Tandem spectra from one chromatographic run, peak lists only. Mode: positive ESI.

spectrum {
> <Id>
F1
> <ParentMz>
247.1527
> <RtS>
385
#mz|rel_int
66.0027|41
107.0358|91
120.0578|117
124.0638|999
125.0644|33
148.0674|255
153.0737|31
154.0532|51
165.0924|51
}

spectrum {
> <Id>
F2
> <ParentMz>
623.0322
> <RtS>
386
#mz|rel_int
289.9321|81
331.9454|144
351.9521|99
393.9636|242
413.9699|172
415.9665|133
455.9834|219
457.9793|67
475.9904|272
477.9855|376
540.0039|999
541.0063|100
558.0148|312
623.0315|838
}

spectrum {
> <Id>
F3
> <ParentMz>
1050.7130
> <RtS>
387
#mz|rel_int
199.1640|155
227.1616|298
229.1036|165
328.1772|219
342.1932|194
366.2580|256
384.2675|219
441.2658|462
479.3437|223
497.3560|276
610.4431|285
685.4505|999
686.4543|378
1050.7125|793
}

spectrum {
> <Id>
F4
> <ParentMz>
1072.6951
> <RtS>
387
#mz|rel_int
828.5134|9
959.6189|5
1058.6855|8
1072.6960|999
}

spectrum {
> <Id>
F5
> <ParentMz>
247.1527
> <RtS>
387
#mz|rel_int
83.0328|66
98.0349|51
120.0581|127
124.0640|999
125.0633|49
148.0654|352
149.0672|57
154.0520|109
165.0938|142
189.0942|57
}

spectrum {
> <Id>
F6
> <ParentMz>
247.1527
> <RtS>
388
#mz|rel_int
83.0325|43
107.0364|106
120.0561|140
124.0636|999
148.0665|348
149.0650|32
153.0421|45
154.0524|53
165.0953|122
}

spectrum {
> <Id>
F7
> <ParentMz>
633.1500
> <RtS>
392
#mz|rel_int
123.0919|35
182.0731|28
183.1325|34
184.8723|41
194.9873|73
284.9969|36
355.0544|34
357.0558|33
439.3731|37
631.4634|54
633.1497|999
}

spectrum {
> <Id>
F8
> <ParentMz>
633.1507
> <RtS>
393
#mz|rel_int
184.8718|14
194.9860|46
223.0483|32
224.0517|16
299.0516|15
300.0541|21
301.0480|24
355.0639|28
357.0599|41
360.0200|16
439.3792|21
631.3307|15
631.4407|26
633.1498|999
}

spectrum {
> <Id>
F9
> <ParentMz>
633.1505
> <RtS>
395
#mz|rel_int
194.9863|43
211.1273|18
223.0492|27
225.0451|17
227.0282|17
299.0499|21
301.0557|18
355.0668|21
356.0603|24
357.0583|36
573.4660|21
631.4865|20
631.5668|19
633.1484|999
}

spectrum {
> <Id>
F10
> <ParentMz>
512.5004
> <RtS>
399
#mz|rel_int
95.0589|75
102.0647|59
181.0622|53
195.0819|54
228.2209|50
256.2505|999
257.2559|195
262.8575|66
267.1083|56
283.2514|943
284.2557|158
311.2815|52
509.2251|75
512.4991|595
}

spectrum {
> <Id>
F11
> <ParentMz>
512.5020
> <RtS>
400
#mz|rel_int
102.0645|79
123.0203|44
184.8730|73
228.2215|74
237.0957|54
256.2509|999
257.2517|207
274.2657|87
283.2531|632
284.2544|145
311.2835|69
509.2674|45
512.4994|482
}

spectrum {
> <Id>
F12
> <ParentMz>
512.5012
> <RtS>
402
#mz|rel_int
88.0501|90
102.0652|67
177.0703|51
197.0626|56
228.2199|63
256.2507|999
257.2538|215
274.2660|129
283.2502|952
284.2589|112
311.2872|101
509.3065|54
510.3451|99
512.5002|465
}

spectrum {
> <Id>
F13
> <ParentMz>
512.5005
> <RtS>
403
#mz|rel_int
88.0481|56
109.0769|101
123.0195|57
184.8715|68
228.2177|58
256.2512|999
257.2578|157
274.2631|101
283.2526|853
284.2554|186
311.2864|87
312.3105|72
510.3375|128
512.4993|504
}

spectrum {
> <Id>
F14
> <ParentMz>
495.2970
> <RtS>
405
#mz|rel_int
127.0647|31
184.8711|110
492.2564|35
493.2182|35
493.2949|29
495.2961|999
}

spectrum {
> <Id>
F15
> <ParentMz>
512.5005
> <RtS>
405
#mz|rel_int
88.0501|54
184.8712|63
237.0957|53
245.0993|53
256.2502|999
257.2531|245
274.2626|103
283.2510|936
284.2575|192
301.1286|51
509.2570|54
510.3405|82
510.8432|105
512.4994|538
}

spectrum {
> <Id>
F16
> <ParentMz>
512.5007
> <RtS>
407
#mz|rel_int
88.0484|70
181.0648|82
184.8701|91
223.0839|65
228.2168|102
256.2513|999
257.2528|256
274.2592|79
283.2533|954
284.2578|184
311.2863|61
510.3506|116
510.8397|67
512.5016|630
}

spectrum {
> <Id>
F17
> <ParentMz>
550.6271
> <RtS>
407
#mz|rel_int
183.1328|48
184.8699|49
209.0652|22
211.1269|58
229.1405|86
230.1376|20
295.1061|20
298.3397|25
547.3525|28
548.2916|41
548.5200|22
550.6270|999
}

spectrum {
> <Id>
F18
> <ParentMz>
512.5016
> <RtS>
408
#mz|rel_int
88.0497|86
123.0182|67
123.0951|60
184.8749|126
228.2177|82
256.2502|999
257.2533|198
283.2509|890
284.2553|151
285.2251|51
509.2526|76
509.2927|60
510.3463|79
512.4999|493
}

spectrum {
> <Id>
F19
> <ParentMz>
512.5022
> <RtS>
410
#mz|rel_int
109.0769|47
111.0581|42
184.8731|42
193.0705|46
228.2151|64
243.0744|40
256.2494|999
257.2559|197
274.2650|81
283.2520|753
284.2522|154
451.2685|42
509.2646|83
512.5020|411
}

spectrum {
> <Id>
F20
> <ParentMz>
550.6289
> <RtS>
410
#mz|rel_int
137.1126|21
184.8691|33
211.1288|75
229.1402|125
298.3392|89
326.1977|44
511.2956|22
547.3478|31
547.4368|28
550.6263|999
}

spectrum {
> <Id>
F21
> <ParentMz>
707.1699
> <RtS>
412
#mz|rel_int
90.9502|23
158.9418|31
286.9948|24
323.1382|22
357.0605|25
437.1797|24
537.4896|54
551.3362|22
551.5029|27
607.3955|34
663.4496|23
705.3707|33
705.5039|31
707.1706|999
}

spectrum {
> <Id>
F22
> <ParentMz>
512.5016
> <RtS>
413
#mz|rel_int
67.0253|55
102.0670|108
123.0175|75
184.8733|58
228.2205|59
251.0781|55
251.1078|55
256.2506|526
257.2543|246
274.2635|95
283.2519|999
284.2551|193
509.2580|73
512.4994|543
}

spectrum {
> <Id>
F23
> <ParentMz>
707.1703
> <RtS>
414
#mz|rel_int
184.8690|12
223.0485|26
225.0281|18
299.0544|10
355.0623|20
357.0587|19
361.0185|20
374.0848|10
537.4797|29
551.5021|11
705.3890|14
705.4797|11
705.5298|13
707.1696|999
}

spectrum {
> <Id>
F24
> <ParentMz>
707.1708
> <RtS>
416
#mz|rel_int
299.0559|30
301.0449|13
311.2849|14
355.0666|19
356.0633|18
357.0535|18
361.0231|18
371.0984|19
495.2586|17
537.4817|39
551.3309|13
705.3918|37
705.5112|22
707.1699|999
}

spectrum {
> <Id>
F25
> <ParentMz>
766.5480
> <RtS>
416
#mz|rel_int
102.1036|50
198.9587|105
590.5101|330
591.5095|177
592.5136|67
707.1633|39
763.3458|44
763.5331|40
763.5793|33
766.5475|999
}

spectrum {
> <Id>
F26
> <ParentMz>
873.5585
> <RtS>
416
#mz|rel_int
274.9583|78
299.2488|144
300.2534|38
347.0912|27
555.2269|28
573.2192|112
574.2201|27
575.2222|25
631.3321|45
645.3543|47
871.4685|27
873.5579|999
}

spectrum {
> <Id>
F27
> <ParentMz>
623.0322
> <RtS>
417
#mz|rel_int
289.9323|85
331.9455|145
351.9500|106
393.9651|249
413.9718|179
415.9666|157
455.9825|212
457.9805|69
475.9892|233
477.9857|384
540.0043|999
541.0067|101
558.0150|334
623.0330|850
}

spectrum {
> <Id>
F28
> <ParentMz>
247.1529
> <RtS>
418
#mz|rel_int
66.0052|22
83.0303|24
107.0350|101
120.0570|57
124.0640|999
125.0650|53
148.0663|236
149.0669|24
154.0546|56
165.0946|77
}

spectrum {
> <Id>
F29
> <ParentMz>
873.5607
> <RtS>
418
#mz|rel_int
90.9489|18
274.9637|38
299.2495|82
300.2531|19
323.0865|18
573.2167|82
574.2189|29
631.3257|47
645.3416|27
646.3495|34
871.4777|39
873.5587|999
}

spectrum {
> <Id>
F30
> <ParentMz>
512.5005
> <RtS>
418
#mz|rel_int
184.8710|78
209.0618|75
228.2143|55
237.0945|69
256.2488|981
257.2531|198
274.2615|75
283.2507|999
284.2590|98
509.2504|85
510.2648|50
512.5004|513
}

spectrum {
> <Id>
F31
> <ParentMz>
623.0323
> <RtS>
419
#mz|rel_int
289.9325|86
331.9448|149
351.9510|99
373.9598|60
393.9654|239
413.9704|163
415.9668|133
455.9828|200
475.9885|234
477.9858|419
540.0046|999
541.0067|83
558.0158|332
623.0325|749
}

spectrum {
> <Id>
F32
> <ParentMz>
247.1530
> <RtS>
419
#mz|rel_int
66.0046|23
83.0304|26
107.0356|106
120.0582|72
124.0643|999
148.0665|290
154.0541|53
165.0927|91
172.0901|27
189.0988|23
}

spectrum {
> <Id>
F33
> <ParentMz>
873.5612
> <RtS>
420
#mz|rel_int
274.9606|103
299.2452|160
555.2027|26
573.2188|87
574.2150|42
631.3269|50
645.3443|78
646.3472|35
871.4820|66
873.5605|999
}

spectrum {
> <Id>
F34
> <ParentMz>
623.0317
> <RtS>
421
#mz|rel_int
289.9316|76
331.9461|146
351.9523|93
393.9632|238
413.9719|141
415.9670|146
455.9827|201
457.9789|69
475.9886|220
477.9853|364
540.0043|999
541.0074|85
558.0153|317
623.0306|837
}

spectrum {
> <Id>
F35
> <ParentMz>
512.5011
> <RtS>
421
#mz|rel_int
90.9489|77
123.0171|60
158.9446|74
184.8689|129
228.2171|67
256.2499|999
257.2554|254
274.2657|129
283.2518|708
284.2569|153
311.2823|80
312.2910|67
509.2549|107
512.5009|460
}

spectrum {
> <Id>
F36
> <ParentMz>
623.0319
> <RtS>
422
#mz|rel_int
289.9318|93
331.9455|154
351.9501|94
373.9573|57
393.9634|257
413.9717|153
415.9671|151
455.9822|217
475.9901|221
477.9857|385
540.0036|999
541.0053|105
558.0143|344
623.0320|773
}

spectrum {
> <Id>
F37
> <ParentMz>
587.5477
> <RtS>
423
#mz|rel_int
82.9183|15
181.0629|15
184.8718|27
461.3240|18
519.2527|71
520.2637|18
527.4450|24
558.0129|41
585.4343|59
585.4807|49
585.5610|15
587.5461|999
}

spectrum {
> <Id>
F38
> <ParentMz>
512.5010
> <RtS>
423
#mz|rel_int
123.0179|53
181.0642|53
184.8703|138
256.2502|999
257.2548|289
258.2549|53
274.2651|113
283.2517|827
284.2561|225
311.2869|80
509.2675|61
510.2341|74
512.5024|569
}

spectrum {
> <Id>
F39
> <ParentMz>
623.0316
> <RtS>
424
#mz|rel_int
289.9327|99
331.9434|150
351.9507|75
393.9649|245
413.9720|145
415.9663|151
455.9828|227
457.9818|77
475.9896|262
477.9855|419
540.0040|999
541.0048|102
558.0142|353
623.0309|786
}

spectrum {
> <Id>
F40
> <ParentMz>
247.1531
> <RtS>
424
#mz|rel_int
83.0336|24
107.0361|38
120.0584|57
124.0636|999
125.0662|47
148.0674|270
165.0948|101
}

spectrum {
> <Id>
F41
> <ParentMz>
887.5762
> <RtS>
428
#mz|rel_int
226.9444|11
285.2336|12
347.0902|12
631.3332|37
645.3484|83
646.3547|29
659.3671|11
887.5753|999
}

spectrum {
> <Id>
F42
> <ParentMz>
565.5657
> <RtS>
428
#mz|rel_int
184.8725|54
267.2563|50
281.2830|122
282.2672|999
283.2698|187
284.2744|55
299.2962|190
309.3148|144
310.2999|873
311.3040|247
327.3284|136
328.3307|55
563.3099|43
563.3862|38
}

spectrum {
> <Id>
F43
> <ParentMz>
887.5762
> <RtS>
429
#mz|rel_int
631.3285|39
632.3314|13
633.3372|10
645.3474|106
646.3505|20
647.3391|11
659.3618|36
660.3707|11
887.5752|999
}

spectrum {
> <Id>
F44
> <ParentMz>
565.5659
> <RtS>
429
#mz|rel_int
281.2824|148
282.2686|999
283.2697|184
284.2791|71
299.2951|116
309.3161|153
310.2997|775
311.3046|238
312.3099|53
327.3284|100
328.3332|67
563.3010|35
563.3719|33
565.5659|41
}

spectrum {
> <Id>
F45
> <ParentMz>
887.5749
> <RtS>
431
#mz|rel_int
323.1449|15
369.1934|12
631.3231|74
632.3370|17
645.3515|32
646.3682|13
659.3574|48
885.4529|13
885.5677|15
887.5757|999
}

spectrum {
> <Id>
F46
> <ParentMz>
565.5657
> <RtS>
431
#mz|rel_int
267.2585|51
281.2831|176
282.2681|991
283.2705|201
284.2832|45
299.2949|194
300.2977|106
309.3166|84
310.3016|999
311.3038|239
312.3110|85
327.3253|125
328.3312|67
563.3136|48
}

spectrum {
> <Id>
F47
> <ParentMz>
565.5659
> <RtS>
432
#mz|rel_int
209.0630|21
281.2832|204
282.2672|999
283.2701|242
284.2829|56
299.2950|214
300.2971|88
309.3155|165
310.2997|966
311.3018|238
312.3178|58
327.3273|190
328.3325|39
563.3764|43
}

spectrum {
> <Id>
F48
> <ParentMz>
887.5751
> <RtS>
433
#mz|rel_int
123.0201|22
226.9350|15
321.1237|17
631.3339|78
632.3253|20
645.3429|20
659.3603|28
885.4708|17
887.5754|999
}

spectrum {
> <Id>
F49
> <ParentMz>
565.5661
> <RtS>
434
#mz|rel_int
184.8699|47
281.2844|145
282.2674|915
283.2700|164
284.2822|40
299.2956|196
300.2972|37
309.3160|112
310.3002|999
311.3027|272
327.3263|169
328.3294|37
563.3868|35
565.5692|38
}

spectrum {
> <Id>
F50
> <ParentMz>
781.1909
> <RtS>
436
#mz|rel_int
116.1196|37
122.0757|21
223.0488|37
284.8007|17
285.0023|15
299.0505|22
300.0536|17
301.0417|18
355.0626|46
356.0586|29
357.0606|20
431.0809|22
777.5737|21
781.1892|999
}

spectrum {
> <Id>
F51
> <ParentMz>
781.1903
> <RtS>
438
#mz|rel_int
105.0426|45
116.1170|98
158.9476|45
299.0533|102
357.0556|62
359.0182|38
437.1845|55
587.5582|52
607.3956|41
663.4544|40
778.5395|37
779.4750|73
779.5731|45
781.1904|999
}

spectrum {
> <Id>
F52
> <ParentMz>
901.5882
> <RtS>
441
#mz|rel_int
226.9379|19
267.1018|20
631.3297|27
632.3441|20
645.3511|43
659.3599|41
901.5888|999
}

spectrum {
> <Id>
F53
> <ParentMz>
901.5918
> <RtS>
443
#mz|rel_int
226.9361|22
645.3505|47
659.3628|37
660.3773|28
901.5910|999
}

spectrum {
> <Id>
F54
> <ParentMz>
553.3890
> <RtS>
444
#mz|rel_int
184.8712|20
211.1313|23
251.1093|21
298.3338|33
299.3437|28
313.1698|247
313.2628|24
314.1777|39
550.5525|27
550.6266|999
551.3423|36
551.6306|472
553.3939|90
}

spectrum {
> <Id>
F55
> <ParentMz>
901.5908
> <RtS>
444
#mz|rel_int
645.3490|69
646.3372|28
659.3619|42
898.5054|46
901.5897|999
}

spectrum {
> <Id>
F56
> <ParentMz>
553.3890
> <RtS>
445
#mz|rel_int
123.0178|22
183.1306|20
229.1406|51
267.1103|23
298.3347|21
313.1699|186
314.1698|32
550.6272|999
551.3523|42
551.6309|446
553.3881|49
}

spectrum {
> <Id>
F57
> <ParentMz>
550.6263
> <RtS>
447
#mz|rel_int
158.9416|17
179.0490|17
200.9402|16
221.1019|19
229.1396|28
235.0824|17
293.1657|17
298.3347|54
313.1698|33
323.1339|16
335.1656|17
547.3491|23
547.3903|22
550.6266|999
}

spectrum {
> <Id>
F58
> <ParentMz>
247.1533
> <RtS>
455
#mz|rel_int
66.0030|24
83.0317|42
107.0336|85
120.0580|21
124.0635|999
125.0669|47
148.0658|196
165.0926|100
}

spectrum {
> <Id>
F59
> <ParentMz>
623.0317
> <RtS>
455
#mz|rel_int
289.9316|105
331.9450|134
351.9518|121
393.9621|264
413.9730|100
415.9668|152
455.9807|176
457.9799|98
475.9893|256
477.9824|316
540.0033|999
541.0083|120
558.0137|467
623.0311|891
}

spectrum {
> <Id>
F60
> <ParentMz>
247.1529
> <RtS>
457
#mz|rel_int
83.0317|28
107.0360|109
124.0633|999
125.0652|66
148.0659|260
165.0943|91
189.0965|30
}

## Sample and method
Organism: Staphylococcus sp.
Acquired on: impact HD
Sample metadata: setting: human skin isolate; material: culture extract of skin isolate; extract: SPE HLB, 100% MeOH elution; medium: TSB
Study: Human Skin Microbiome Isolates
Keywords: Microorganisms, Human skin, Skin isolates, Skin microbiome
